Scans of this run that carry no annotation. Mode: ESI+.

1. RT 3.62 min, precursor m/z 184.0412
184.0420:100 / 167.0324:15 / 166.0311:31
163.1122:7 / 163.0944:4 / 157.1404:10
156.1392:18 / 140.0365:7 / 139.0403:3
138.0367:43 / 130.0448:4 / 128.0318:6
126.9661:4 / 123.0107:6 / 117.9603:3
116.9683:4 / 111.0254:15 / 105.0578:6
104.0516:4 / 100.9568:4 / 97.9648:6
97.0084:7

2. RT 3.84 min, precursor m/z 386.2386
386.2433:50 / 371.2215:24 / 370.2154:100
356.1964:16 / 293.8136:15 / 270.1252:15
264.1831:38 / 256.0255:12 / 248.1450:20
248.0940:12 / 230.0998:16 / 218.1708:18
218.0979:14 / 216.0832:17 / 205.1260:13
204.0869:29 / 204.0309:13 / 193.0966:14
192.0947:12 / 179.0767:26 / 178.0697:33
162.0394:17 / 160.1191:12 / 153.0611:11
152.0503:30 / 146.0910:11 / 134.0992:29
127.0711:15

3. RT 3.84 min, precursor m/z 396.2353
394.2392:50 / 378.2311:11 / 377.2331:28
376.2281:100 / 362.2309:4 / 359.2218:12
358.2207:24 / 344.1979:5 / 295.1651:4
263.1494:5 / 181.0947:4 / 177.0725:5
165.0620:4 / 157.0953:5 / 143.0872:5
140.0519:4 / 134.1010:4 / 123.0228:4
105.0695:7 / 97.0115:9

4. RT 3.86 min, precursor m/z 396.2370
396.2392:10 / 394.7126:5 / 394.2391:70
379.2201:5 / 378.2324:11 / 377.2343:25
376.2311:100 / 359.2243:14 / 358.2195:29
344.2038:6 / 166.0631:5 / 145.1015:5
141.0668:4 / 141.0399:6 / 140.0536:5
139.0538:5 / 129.0713:5 / 115.0538:5
107.0489:4 / 105.0697:5 / 97.0106:6

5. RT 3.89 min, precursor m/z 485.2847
485.2823:59 / 483.2868:86 / 483.2509:58
483.2200:59 / 482.2905:58 / 470.2873:100
467.3147:95 / 466.3107:84 / 448.3024:55
429.2654:42 / 412.2836:69 / 406.2384:64
390.2440:87 / 376.2404:73 / 372.2322:42
354.1834:49 / 337.2512:72 / 319.2469:75
255.1172:45 / 229.1636:43 / 227.1394:70
213.1645:44 / 211.1528:42 / 207.1650:48
197.0786:53 / 152.0564:47 / 142.0702:70
140.0539:57

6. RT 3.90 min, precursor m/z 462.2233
462.2292:11 / 460.2151:7 / 448.3091:21
430.2953:48 / 412.2837:100 / 400.6618:6
347.6710:6 / 337.2514:25 / 319.2424:18
309.2496:7 / 277.1944:7 / 253.1916:8
241.1871:9 / 227.1747:9 / 227.1410:11
213.1635:15 / 211.1489:16 / 209.1325:13
197.1331:6 / 195.1166:8 / 185.1348:10
173.0875:7 / 171.1142:6 / 161.1282:8
159.1128:12 / 147.1204:8 / 119.0820:6
107.0860:6

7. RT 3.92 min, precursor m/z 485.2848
485.2867:53 / 482.7927:35 / 482.2646:42
470.2981:43 / 468.3246:35 / 466.3163:55
451.2331:35 / 449.3037:38 / 449.0202:27
431.2987:30 / 430.3013:56 / 413.2715:74
412.2822:72 / 392.1562:31 / 390.2448:28
383.1773:31 / 337.2492:100 / 319.2501:41
291.1590:28 / 273.1057:31 / 269.1378:49
213.1647:32 / 187.0752:42 / 147.1102:35
143.0794:39 / 136.1220:32 / 123.0448:33
94.9595:35

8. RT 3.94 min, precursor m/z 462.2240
460.2047:5 / 448.3094:9 / 430.2945:43
413.2938:6 / 412.2845:100 / 337.2508:27
319.2417:12 / 309.2596:6 / 295.2456:6
293.2299:8 / 292.1895:6 / 227.1744:10
227.1477:19 / 225.1593:6 / 223.1447:6
213.1616:5 / 211.1504:9 / 209.1290:10
199.1462:8 / 189.1235:6 / 185.1298:6
183.1154:6 / 177.1300:6 / 161.1300:7
158.0812:9 / 157.1021:9 / 147.1135:8
143.0817:9

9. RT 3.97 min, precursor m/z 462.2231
462.2281:7 / 460.2212:4 / 460.1830:5
448.3099:15 / 430.2930:29 / 412.2841:100
345.2352:4 / 337.2530:29 / 319.2381:11
318.2081:4 / 295.2388:4 / 229.1610:5
227.1798:4 / 227.1420:13 / 225.1605:7
223.1483:5 / 213.1593:13 / 211.1486:4
209.1302:13 / 201.1652:6 / 199.1448:5
197.1317:5 / 161.1329:4 / 159.1164:18
158.0816:8 / 145.1022:4 / 133.1002:5
121.0979:5

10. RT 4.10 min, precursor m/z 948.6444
934.6337:6 / 932.6196:13 / 931.6268:17
718.4366:5 / 717.9217:9 / 671.7881:8
631.1774:8 / 515.3038:5 / 504.2596:17
489.3014:24 / 488.2989:100 / 484.2119:8
483.3313:12 / 468.3207:5 / 467.3219:20
466.3151:7 / 449.3068:7 / 448.3087:9
447.0332:6 / 430.2964:20 / 413.2850:14
412.2853:39 / 338.2605:5 / 337.2514:22
321.2587:8 / 227.1260:5

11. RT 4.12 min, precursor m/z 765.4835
765.4843:100 / 763.4749:4 / 543.7798:3
520.3222:4 / 502.3518:3 / 494.1820:3
488.2895:3 / 474.3419:4 / 467.3123:3
466.3027:3 / 412.2915:2 / 357.1541:4
271.2093:4 / 268.1829:3

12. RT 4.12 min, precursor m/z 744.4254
744.4297:100 / 742.4117:22 / 726.4801:12
682.8860:9 / 567.4070:6 / 566.4031:11
565.3990:19 / 563.3798:6 / 504.2534:12
489.3052:12 / 488.2933:14 / 460.2607:9
460.2281:8 / 446.2390:6 / 391.2331:6
387.2098:7 / 382.2802:16 / 381.2739:72
380.2264:14 / 354.1891:6 / 270.2121:6
269.1889:40 / 268.1914:94 / 266.1750:9
240.1980:11 / 184.1220:8 / 180.1256:9
127.1242:9

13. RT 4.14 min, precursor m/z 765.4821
765.4882:100 / 762.4193:3 / 605.3873:3
504.2572:2 / 500.3105:3 / 488.2913:4
475.3287:5 / 474.3253:6 / 466.3017:3
410.2247:4 / 374.2102:6 / 50.0032:4

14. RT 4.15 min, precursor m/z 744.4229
744.4251:100 / 742.4209:23 / 740.4616:7
737.3098:7 / 726.4698:14 / 566.4095:7
565.3943:24 / 513.2285:9 / 510.2938:10
509.8042:8 / 506.2584:10 / 504.2591:9
488.2928:7 / 413.2865:8 / 383.2831:8
382.2735:19 / 381.2753:74 / 380.2231:10
317.2080:8 / 270.1995:10 / 269.1950:15
268.1901:58 / 241.1962:9 / 240.1949:19
217.1615:7 / 189.1238:7 / 169.1100:7
155.1050:16

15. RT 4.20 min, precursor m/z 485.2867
485.2877:100 / 471.2988:11 / 470.2847:32
468.3190:11 / 468.2355:9 / 467.3217:22
466.3159:76 / 448.3062:42 / 431.2977:38
430.2911:47 / 414.2702:11 / 413.2690:36
412.2837:88 / 355.2568:10 / 338.2557:19
337.2523:49 / 319.2377:23 / 318.2194:9
295.2064:14 / 240.1760:10 / 227.1420:21
211.1442:11 / 199.1479:13 / 188.0474:10
184.1014:13 / 175.1448:10 / 156.0698:18
145.0965:10

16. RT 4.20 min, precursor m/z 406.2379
406.2401:100 / 404.2245:12 / 391.2529:9
390.2443:69 / 389.2339:18 / 388.2276:34
386.2108:7 / 376.2289:28 / 374.2158:8
372.2345:14 / 358.2169:15 / 356.2042:10
269.1371:7 / 268.1348:20 / 236.1101:7
232.1151:7 / 224.1093:28 / 222.0935:9
210.0972:8 / 178.0671:10 / 166.0702:8
142.0751:8 / 140.0525:13 / 137.0418:8
123.0271:7 / 119.0831:9 / 117.0714:8
93.0719:8

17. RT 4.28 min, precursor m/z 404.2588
388.2292:77 / 387.2321:22 / 376.2283:21
374.2142:36 / 372.2375:33 / 372.1964:37
371.2235:20 / 356.2030:25 / 269.1399:25
268.1351:100 / 254.1205:45 / 249.1133:19
224.1114:38 / 197.0902:19 / 189.0610:19
188.0478:27 / 187.1162:22 / 179.0765:20
178.0692:19 / 168.0537:19 / 166.0709:22
152.0514:21 / 140.0522:29 / 137.0454:62
134.0985:20 / 125.0639:19 / 105.0701:19
99.0278:20

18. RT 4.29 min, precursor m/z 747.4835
747.4878:100 / 745.4331:10 / 744.4282:25
716.4623:10 / 715.4584:23 / 568.4229:7
567.4136:4 / 565.3973:4 / 490.2803:5
459.2591:10 / 458.2570:19 / 383.2820:4
382.2747:8 / 381.2729:12 / 353.2112:4
337.1832:8 / 336.1823:23 / 310.1967:7
305.1555:4 / 304.1522:17 / 268.1924:20
186.1449:6 / 170.1168:5 / 154.1246:8
138.0884:4 / 123.0773:5 / 101.1195:7
100.1121:16

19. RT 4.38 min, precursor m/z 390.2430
390.2465:28 / 388.2333:7 / 374.2359:10
373.2387:32 / 372.2363:100 / 358.2217:5
357.1253:5 / 340.2096:11 / 219.0929:16
188.0542:20 / 171.1195:5 / 171.0658:7
166.0657:5 / 149.0217:5 / 145.1044:6
143.0838:5 / 142.0803:7 / 140.0504:10
139.0563:7 / 137.0421:6 / 134.0968:12
133.1012:8 / 129.0680:7 / 127.0748:19
125.0611:6 / 117.0700:8 / 105.0690:9
97.0078:5

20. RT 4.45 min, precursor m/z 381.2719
381.2738:100 / 379.2000:10 / 378.2587:5
370.2009:6 / 363.6936:8 / 361.2326:6
361.1455:9 / 358.2373:8 / 332.6642:6
310.1176:8 / 297.1572:8 / 270.1942:5
269.1891:8 / 268.1939:65 / 236.0744:7
209.0096:6 / 190.0477:6 / 140.0539:7
128.1150:8 / 127.1089:10 / 112.0845:9
109.0979:12 / 63.9634:10

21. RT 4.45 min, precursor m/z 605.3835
605.3912:100 / 602.3070:7 / 585.8103:5
524.2843:5 / 522.3326:4 / 521.3353:24
520.3357:49 / 474.3382:6 / 455.2387:5
407.1851:7 / 404.2631:10 / 403.2567:23
391.7076:10 / 381.2744:7 / 381.1987:6
319.1973:6 / 308.1828:7 / 291.1741:8
290.1762:23 / 269.1956:11 / 268.1928:14
263.1744:6 / 240.1859:6 / 208.9379:6
195.0981:7 / 172.0660:5 / 152.0696:5
107.0880:5

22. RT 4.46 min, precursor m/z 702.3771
702.3840:100 / 671.7060:3 / 668.7609:3
514.3375:2 / 512.2704:3 / 494.2734:2
440.2553:4 / 438.2268:3 / 428.2127:2
401.2072:4 / 397.1914:6 / 387.1943:4
382.2179:4 / 381.2137:7 / 372.3159:3
360.1977:3 / 358.2372:8 / 351.0948:3
338.1735:4 / 337.1862:3 / 316.1650:6
246.1163:2 / 197.1518:2 / 181.1253:3
177.1264:3 / 171.0345:3 / 134.0962:7
51.0337:3

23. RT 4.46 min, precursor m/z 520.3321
520.3340:100 / 517.8196:5 / 517.2513:6
515.1665:5 / 495.2436:8 / 493.7046:5
404.2653:5 / 403.2514:14 / 393.2021:5
391.2566:5 / 381.2679:8 / 378.2397:13
291.1746:9 / 290.1744:23 / 268.1905:32
260.0157:6 / 240.1950:11 / 208.1303:10
202.0642:5 / 197.1043:6 / 196.1086:5
195.0970:15 / 188.0467:6 / 168.1344:5
155.1069:6 / 152.0677:7 / 134.0957:5
122.0563:5

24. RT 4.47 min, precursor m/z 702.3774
702.3830:100 / 697.3577:6 / 531.2188:4
514.3270:6 / 430.1298:6 / 429.2287:7
427.2143:4 / 398.1757:5 / 397.1839:7
391.7317:5 / 390.2505:5 / 387.1922:7
381.2163:9 / 359.2362:11 / 358.2365:18
356.2186:8 / 339.1711:4 / 338.1691:4
330.2399:5 / 318.0695:6 / 311.1363:4
287.1472:7 / 151.1427:6 / 149.1344:5
134.0978:19 / 120.0846:7

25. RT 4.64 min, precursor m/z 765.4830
765.4879:100 / 763.4667:5 / 762.4818:1
761.5167:2 / 749.1055:1 / 680.3806:2
623.7601:2 / 587.3748:1 / 535.6805:2
521.3328:2 / 520.3314:2 / 498.3036:7
475.3456:1 / 474.3326:5 / 444.2148:1
437.1863:1 / 425.1497:2 / 403.2670:1
401.2374:1 / 395.2004:2 / 391.7266:2
391.2294:3 / 381.2791:1 / 365.2178:2
240.1118:2 / 223.1401:2 / 209.0990:2
195.1102:1

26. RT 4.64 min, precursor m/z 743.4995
727.4799:5 / 726.4854:8 / 567.4130:13
566.4023:7 / 565.3929:37 / 563.3809:8
480.3406:7 / 437.1898:5 / 384.2918:6
383.2913:27 / 382.2793:26 / 382.2249:5
381.2747:88 / 379.2585:5 / 271.2095:7
270.2068:35 / 269.1938:10 / 268.1906:100
266.1733:6 / 265.1627:5 / 264.1695:12
242.2074:5 / 240.1977:17 / 179.1193:5
156.1074:6 / 155.1047:9 / 139.1155:6
109.1000:6

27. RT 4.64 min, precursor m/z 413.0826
413.0855:22 / 410.2674:6 / 315.0899:5
254.1484:4 / 220.0943:11 / 219.0938:42
190.0456:5 / 189.0541:20 / 188.0527:100
187.0423:6 / 186.0397:4 / 173.0289:11
147.0751:5 / 135.1009:7 / 134.0949:30
119.0839:8

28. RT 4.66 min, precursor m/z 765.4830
765.4901:100 / 763.5643:2 / 763.4753:13
761.5100:2 / 753.2792:2 / 742.5914:2
730.4805:2 / 709.7457:2 / 686.2487:2
639.7621:2 / 605.3792:2 / 588.3755:2
587.3710:1 / 543.3845:2 / 518.3180:2
500.3142:1 / 498.3107:4 / 475.3369:2
474.3311:2 / 396.2150:1 / 392.7433:1
391.7322:2 / 391.2336:2 / 335.7130:2
290.1728:1 / 285.1283:2 / 283.9843:2
203.1589:1

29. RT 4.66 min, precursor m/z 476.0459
476.0470:24 / 474.1915:8 / 451.2722:6
442.2137:7 / 404.2200:8 / 382.2450:7
381.2056:9 / 380.7094:13 / 351.1718:6
337.1248:7 / 336.1099:18 / 335.9924:13
333.9942:10 / 308.1184:8 / 307.9954:15
298.2165:7 / 200.0539:7 / 199.1183:7
156.0164:28 / 155.1100:13 / 154.0594:7
154.0177:59 / 152.9887:6 / 143.0630:100
127.1128:7 / 114.0175:7 / 112.0227:26
105.0686:8

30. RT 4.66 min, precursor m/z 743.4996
728.4810:5 / 726.4796:7 / 567.4113:7
566.4022:10 / 565.4016:23 / 564.3808:9
480.3403:7 / 387.2053:5 / 384.2574:4
383.2899:12 / 382.2761:14 / 381.2755:81
379.2583:7 / 348.1948:5 / 271.2101:5
270.2042:14 / 269.1923:34 / 268.1906:100
267.1729:6 / 266.1724:9 / 265.1511:5
264.1739:12 / 240.1943:19 / 179.1198:6
155.1081:5 / 127.1127:6 / 125.0983:7
109.1009:5

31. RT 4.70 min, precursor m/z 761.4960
730.3983:66 / 662.3583:64 / 605.3918:50
574.3019:42 / 502.3220:43 / 500.0207:43
492.2393:50 / 485.9977:72 / 474.3345:74
437.0698:50 / 435.0606:42 / 392.7084:66
391.7347:100 / 391.2241:43 / 372.1627:47
367.1994:98 / 332.1836:46 / 269.1938:89
268.1865:49 / 186.1545:68 / 148.0779:66
73.0587:70

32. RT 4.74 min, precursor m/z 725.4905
709.4626:11 / 707.4246:11 / 706.4200:8
705.4118:22 / 550.3831:8 / 548.3970:12
547.3802:44 / 515.3317:12 / 514.3271:13
437.1931:8 / 392.2329:8 / 390.2512:7
381.2750:18 / 364.2627:17 / 363.2607:80
360.2549:15 / 359.2429:12 / 358.2368:37
330.2429:8 / 268.1903:28 / 251.1795:14
250.2509:8 / 250.1801:100 / 222.1831:21
216.1808:8 / 155.1087:10 / 151.1467:8
134.0960:18

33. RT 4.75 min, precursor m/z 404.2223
404.2228:71 / 402.2921:13 / 390.2468:15
389.2314:28 / 388.2303:100 / 371.2264:18
370.2201:34 / 356.2044:20 / 338.1959:12
286.1616:16 / 232.0788:13 / 220.0964:13
219.0955:56 / 218.0976:17 / 208.0791:13
188.0527:59 / 185.0796:29 / 179.0734:20
178.0688:53 / 173.0272:12 / 168.0487:16
166.0687:13 / 152.0534:23 / 142.0837:12
139.0394:54 / 134.0955:67 / 125.0596:15
111.0436:13

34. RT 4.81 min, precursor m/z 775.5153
775.5220:100 / 745.5034:5 / 744.4976:14
743.4992:19 / 550.3545:3 / 549.3399:7
517.3337:3 / 488.2918:5 / 487.2871:21
486.2844:34 / 401.2098:6 / 400.2246:5
382.2298:4 / 377.4456:5 / 366.2249:3
365.2186:12 / 364.2108:25 / 359.1955:3
332.1877:11 / 188.0534:5 / 186.1501:6
170.1159:7 / 168.0989:6 / 154.1215:9
149.0452:4 / 123.0837:4 / 101.1168:5
100.1119:14

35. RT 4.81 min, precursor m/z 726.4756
709.4735:17 / 708.4633:11 / 706.4323:9
705.4244:8 / 549.3915:7 / 548.3883:29
547.3860:41 / 516.3337:8 / 515.3309:10
514.3271:14 / 431.2929:9 / 391.7296:8
391.2249:9 / 381.2720:11 / 364.2666:32
363.2647:51 / 361.2489:12 / 359.2428:7
358.2364:32 / 268.1882:11 / 264.1706:23
251.1825:30 / 250.1795:100 / 222.1851:15
179.1134:7 / 170.1593:7 / 134.0957:22
54.9922:8

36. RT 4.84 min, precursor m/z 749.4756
749.4813:14 / 747.4786:100 / 746.4371:18
745.4351:12 / 456.3250:5 / 391.2305:9
383.2873:11 / 382.2433:5 / 381.2813:5
270.1966:4 / 268.1929:9

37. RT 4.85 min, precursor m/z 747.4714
747.4751:100 / 745.4308:18 / 744.4280:31
727.4877:6 / 567.3984:3 / 566.6618:2
566.3975:10 / 565.3928:12 / 502.3326:2
498.3011:5 / 480.3417:3 / 456.3183:7
391.7391:5 / 391.2260:3 / 383.2875:6
382.2766:18 / 382.2289:4 / 381.2726:21
380.2206:4 / 286.1514:3 / 269.1938:20
268.1911:42 / 267.1711:3 / 241.1979:3
240.1981:9 / 156.1077:3 / 127.1133:3
109.1020:3

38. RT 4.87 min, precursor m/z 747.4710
747.4771:100 / 745.4276:16 / 744.9675:3
744.4299:21 / 743.4194:4 / 639.6148:3
566.4022:4 / 565.3912:6 / 563.3193:2
498.3050:3 / 456.3242:2 / 425.1862:2
425.1510:2 / 423.2544:3 / 391.2251:3
384.2631:3 / 383.2760:3 / 382.2798:11
382.2197:6 / 381.2743:19 / 335.1532:2
269.1945:7 / 268.1895:17 / 241.1978:2
240.1959:3 / 223.9903:2 / 109.1061:2
78.0083:2

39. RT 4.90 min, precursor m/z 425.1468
425.1523:100 / 423.2286:7 / 422.2319:8
405.2267:8 / 404.2229:11 / 391.2418:5
388.2290:6 / 386.2223:10 / 382.0922:7
373.2031:5 / 360.1786:7 / 354.1855:5
336.1462:7 / 328.6731:6 / 327.1749:6
294.1718:6 / 287.0559:6 / 277.1510:5
254.1251:6 / 246.0964:7 / 222.0972:6
216.0814:7 / 209.0111:15 / 208.1354:6
208.0821:10 / 197.0578:9 / 173.0374:7
166.0686:5

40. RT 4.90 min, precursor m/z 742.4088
742.4141:100 / 727.4908:4 / 706.4176:4
600.2234:4 / 566.3911:7 / 565.3928:15
480.3470:4 / 456.3219:5 / 423.2550:4
422.2404:5 / 397.1815:4 / 387.2042:5
382.2787:8 / 382.2222:6 / 381.2737:39
380.7098:4 / 378.1973:4 / 377.2343:5
350.2028:5 / 335.2171:4 / 316.1614:5
269.1930:4 / 268.1902:33 / 264.1613:4
240.1894:8 / 156.1073:4 / 134.0901:5
82.1099:4

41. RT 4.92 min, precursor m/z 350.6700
350.6734:100 / 348.1972:5 / 338.1826:6
328.1566:7 / 311.0992:8 / 310.1471:4
294.1449:5 / 291.2082:7 / 266.0818:5
262.1266:5 / 249.9694:6 / 225.1069:7
220.0642:4 / 206.0891:4 / 193.0482:5
185.1246:7 / 164.1101:6 / 153.0882:5
135.0915:7 / 134.0997:5 / 121.0634:32
118.0511:5

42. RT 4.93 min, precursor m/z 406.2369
406.2385:49 / 404.2246:63 / 391.2379:16
390.2443:24 / 389.2335:14 / 388.2302:100
372.2252:14 / 371.2238:9 / 370.2213:49
357.2094:9 / 356.2062:31 / 338.1909:9
286.1624:10 / 272.1405:9 / 219.1005:10
214.0689:11 / 192.0833:16 / 185.0811:11
179.0735:14 / 178.1107:9 / 178.0693:45
167.0696:9 / 166.0680:21 / 152.0534:9
140.0524:9 / 133.0993:9 / 121.1002:11
105.0704:9

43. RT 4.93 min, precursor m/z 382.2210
382.2253:100 / 380.7040:18 / 380.2002:7
368.2365:8 / 358.1956:14 / 351.1755:7
324.1417:7 / 321.1752:6 / 318.8893:8
315.6974:8 / 314.6699:8 / 314.1619:5
300.0372:9 / 294.2778:6 / 271.1216:6
269.2318:6 / 266.1674:8 / 260.1729:8
246.1480:6 / 245.1178:7 / 228.0614:5
218.0975:7 / 201.0958:11 / 170.0787:9
168.1015:5 / 164.1043:8 / 140.0695:14
121.0611:11

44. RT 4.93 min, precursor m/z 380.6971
380.7000:100 / 373.2193:11 / 368.2231:22
365.1212:15 / 350.6685:13 / 349.2081:14
346.1968:14 / 337.1843:9 / 330.6881:14
327.0882:9 / 317.1259:12 / 302.6819:15
285.1420:11 / 268.1823:10 / 244.1193:14
224.1096:15 / 219.0986:19 / 209.1260:13
170.0579:14 / 167.0062:14 / 143.0509:17

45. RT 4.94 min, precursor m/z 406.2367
406.2383:64 / 404.2249:66 / 390.2397:23
389.2338:19 / 388.2307:100 / 372.2311:10
370.2212:41 / 356.2008:23 / 338.1944:14
338.1621:10 / 272.1465:8 / 254.1040:11
248.1437:9 / 219.0984:9 / 218.0979:14
213.0807:12 / 192.0833:8 / 190.0720:8
188.0546:8 / 180.0711:13 / 179.0718:18
178.0679:40 / 171.1112:9 / 153.0611:13
152.0524:15 / 107.0819:9 / 99.0257:10
97.0104:11

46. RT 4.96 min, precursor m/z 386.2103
384.2278:42 / 383.7369:29 / 383.3158:28
379.2133:27 / 372.2327:100 / 357.2022:60
356.2041:82 / 340.1992:28 / 340.0189:47
335.6651:35 / 295.1516:34 / 283.1232:32
270.1276:33 / 245.1178:32 / 233.9820:26
232.1183:25 / 200.1521:51 / 178.0715:75
159.1172:28 / 155.0605:42 / 152.0503:79
133.1042:28 / 131.0833:24 / 129.0700:39
121.0623:43 / 117.0676:26 / 105.0684:45
93.0727:28

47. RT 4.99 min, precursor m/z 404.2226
404.2246:67 / 389.2331:26 / 388.2306:100
371.2235:9 / 370.2203:36 / 356.2014:38
338.1875:11 / 248.1116:7 / 232.1150:13
230.0968:7 / 222.0964:7 / 220.0851:7
216.0818:11 / 205.0975:8 / 190.0671:9
179.0735:14 / 178.0686:54 / 168.0432:15
166.0653:18 / 162.0380:12 / 154.0664:9
153.0556:9 / 152.0522:30 / 135.0243:8
130.0705:7 / 119.0830:7 / 112.0207:8
107.0821:9

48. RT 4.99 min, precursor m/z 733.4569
733.4617:100 / 498.3132:6 / 442.3109:10
442.2141:6 / 437.2160:8 / 437.1869:8
435.0687:12 / 382.7373:11 / 382.2198:12
321.1111:6 / 241.0276:8

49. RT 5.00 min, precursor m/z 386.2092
384.2225:53 / 383.2367:29 / 372.2291:51
371.2213:57 / 370.2157:56 / 359.1335:43
356.1997:100 / 325.2563:43 / 300.1112:38
291.1909:39 / 253.1041:28 / 235.9746:27
233.9883:51 / 233.0088:40 / 214.0366:31
205.0787:39 / 178.0741:34 / 176.0462:40
174.0444:40 / 166.0656:54 / 157.1027:45
153.0573:34 / 152.0642:36 / 144.0914:33
140.0531:36 / 139.0730:38 / 132.0824:39
123.0426:38

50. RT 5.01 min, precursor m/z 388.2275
388.2284:100 / 386.1709:14 / 372.2352:21
359.2178:11 / 358.2203:14 / 356.1960:10
329.2034:9 / 282.1344:11 / 261.9114:9
251.1295:9 / 219.0944:15 / 218.1011:16
189.0649:15 / 181.0883:15 / 178.0656:45
159.1153:11 / 156.0915:12 / 152.0526:12
145.1001:18 / 140.0507:37 / 134.0987:28
132.0794:9 / 129.0751:14 / 124.0198:9
105.0888:9 / 105.0680:22 / 97.0093:10
93.0564:9

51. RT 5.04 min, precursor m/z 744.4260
744.4298:100 / 741.9307:1 / 565.3349:1
498.3032:2 / 469.2670:1 / 456.3159:1
451.2498:1 / 437.1942:2 / 424.2689:1
423.2632:4 / 398.1811:1 / 397.1842:3
387.2034:2 / 382.7216:3 / 382.2783:2
382.2237:4 / 381.6998:2 / 381.2767:4
381.2008:3 / 380.7021:4 / 380.2184:3
379.2358:1 / 317.1622:1 / 316.1636:4
269.1920:2 / 268.1911:10 / 265.1526:1
240.1961:1

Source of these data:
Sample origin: Cyanobacteria
Mass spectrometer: maXis
Preparation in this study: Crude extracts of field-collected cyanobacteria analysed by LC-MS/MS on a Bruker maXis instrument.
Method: maXis LC-MS/MS
Material: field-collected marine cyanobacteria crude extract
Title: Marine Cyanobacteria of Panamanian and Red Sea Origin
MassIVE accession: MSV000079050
